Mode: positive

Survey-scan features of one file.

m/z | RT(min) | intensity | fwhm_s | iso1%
154.968 | 0.19 | 3.7e1 | 8 | -
142.993 | 0.48 | 4.3e1 | 14 | -
198.941 | 0.71 | 6.0e2 | 4 | -
146.168 | 0.71 | 2.3e2 | 5 | -
223.993 | 0.71 | 2.2e2 | 4 | -
111.014 | 0.71 | 2.2e2 | 5 | -
183.967 | 0.71 | 1.1e2 | 6 | -
382.936 | 0.71 | 7.2e1 | 4 | -
428.902 | 0.71 | 7.1e1 | 4 | -
313.927 | 0.71 | 5.0e1 | 6 | -
427.907 | 0.71 | 4.9e1 | 4 | -
214.921 | 0.73 | 4.4e2 | 5 | -
182.965 | 0.73 | 3.2e2 | 6 | -
125.989 | 0.73 | 2.7e2 | 5 | -
328.902 | 0.73 | 2.4e2 | 4 | -
112.010 | 0.73 | 1.9e2 | 5 | -
556.869 | 0.73 | 1.8e2 | 4 | -
344.881 | 0.73 | 1.3e2 | 4 | -
200.944 | 0.73 | 1.2e2 | 4 | -
426.910 | 0.73 | 1.1e2 | 4 | -
128.021 | 0.73 | 9.7e1 | 5 | -
151.039 | 0.73 | 8.4e1 | 4 | -
147.077 | 0.83 | 1.2e3 | 4 | -
105.115 | 0.83 | 2.4e2 | 3 | -
296.071 | 0.83 | 1.8e2 | 3 | -
184.076 | 0.85 | 4.3e2 | 4 | -
102.056 | 0.85 | 1.8e2 | 9 | -
131.058 | 0.85 | 1.2e2 | 3 | -
304.156 | 0.85 | 7.9e1 | 4 | -
139.061 | 0.90 | 1.8e2 | 3 | -
117.074 | 0.92 | 2.5e2 | 3 | -
323.081 | 0.92 | 7.8e1 | 4 | -
490.186 | 0.94 | 1.7e2 | 8 | -
162.080 | 0.94 | 1.6e2 | 3 | -
543.135 | 0.94 | 1.1e2 | 6 | -
145.053 | 0.94 | 6.0e1 | 7 | -
462.183 | 0.94 | 4.5e1 | 6 | -
381.082 | 0.95 | 1.5e3 | 6 | 22
116.071 | 0.95 | 4.1e2 | 7 | -
646.178 | 0.95 | 4.1e2 | 3 | -
438.063 | 0.95 | 1.5e2 | 5 | -
740.260 | 0.95 | 1.3e2 | 3 | -
127.042 | 0.95 | 7.3e1 | 5 | -
238.043 | 0.95 | 5.0e1 | 4 | -
133.060 | 0.95 | 4.7e1 | 8 | -
358.103 | 0.97 | 5.4e2 | 7 | -
148.065 | 0.97 | 1.3e2 | 8 | -
802.159 | 0.97 | 1.2e2 | 3 | -
818.134 | 0.97 | 1.2e2 | 5 | -
585.120 | 0.97 | 1.0e2 | 5 | -
265.022 | 0.97 | 9.6e1 | 8 | -
264.025 | 0.97 | 7.2e1 | 4 | -
954.992 | 0.97 | 7.0e1 | 6 | -
249.041 | 0.97 | 6.2e1 | 7 | -
263.019 | 0.99 | 7.3e2 | 10 | -
396.060 | 0.99 | 5.9e2 | 7 | -
476.018 | 0.99 | 5.3e2 | 6 | 15
513.976 | 0.99 | 4.4e2 | 5 | 16
968.997 | 0.99 | 2.5e2 | 5 | -
836.107 | 0.99 | 2.1e2 | 6 | 37
913.075 | 0.99 | 7.9e1 | 5 | -
953.032 | 0.99 | 5.8e1 | 6 | -
833.118 | 0.99 | 5.3e1 | 7 | -
928.041 | 0.99 | 3.3e1 | 11 | -
533.072 | 1.00 | 8.7e1 | 4 | -
130.088 | 1.02 | 1.4e2 | 11 | -
718.042 | 1.02 | 8.4e1 | 18 | -
555.142 | 1.02 | 6.5e1 | 4 | -
321.970 | 1.02 | 3.9e1 | 4 | -
704.054 | 1.04 | 5.3e1 | 7 | -
397.001 | 1.11 | 9.1e1 | 9 | -
277.034 | 1.11 | 8.0e1 | 9 | -
324.975 | 1.12 | 3.3e2 | 10 | 12
628.004 | 1.12 | 1.2e2 | 13 | 35
277.977 | 1.12 | 9.2e1 | 4 | -
231.979 | 1.12 | 7.4e1 | 15 | 12
146.065 | 1.14 | 3.9e1 | 8 | -
688.056 | 1.16 | 3.4e1 | 4 | -
720.039 | 1.21 | 5.1e1 | 17 | -
143.962 | 1.24 | 1.0e2 | 18 | -
118.088 | 1.28 | 2.8e2 | 5 | -
344.088 | 1.28 | 2.5e2 | 5 | -
182.032 | 1.28 | 2.0e2 | 9 | -
118.035 | 1.28 | 4.8e1 | 3 | -
499.965 | 1.28 | 4.1e1 | 9 | -
645.174 | 1.29 | 8.4e2 | 4 | 25
1100.197 | 1.29 | 2.2e2 | 6 | -
663.145 | 1.29 | 8.9e1 | 5 | -
295.105 | 1.29 | 7.8e1 | 5 | -
629.198 | 1.29 | 6.4e1 | 3 | -
704.041 | 1.29 | 5.5e1 | 6 | -
1098.177 | 1.29 | 5.0e1 | 3 | -
130.088 | 1.31 | 1.9e2 | 5 | -
332.069 | 1.31 | 1.1e2 | 8 | -
607.212 | 1.31 | 4.5e1 | 8 | -
451.045 | 1.31 | 3.8e1 | 7 | -
145.958 | 1.36 | 5.4e1 | 17 | -
460.032 | 1.36 | 3.9e1 | 17 | -
411.017 | 1.38 | 6.0e1 | 9 | -
184.992 | 1.38 | 4.4e1 | 16 | -
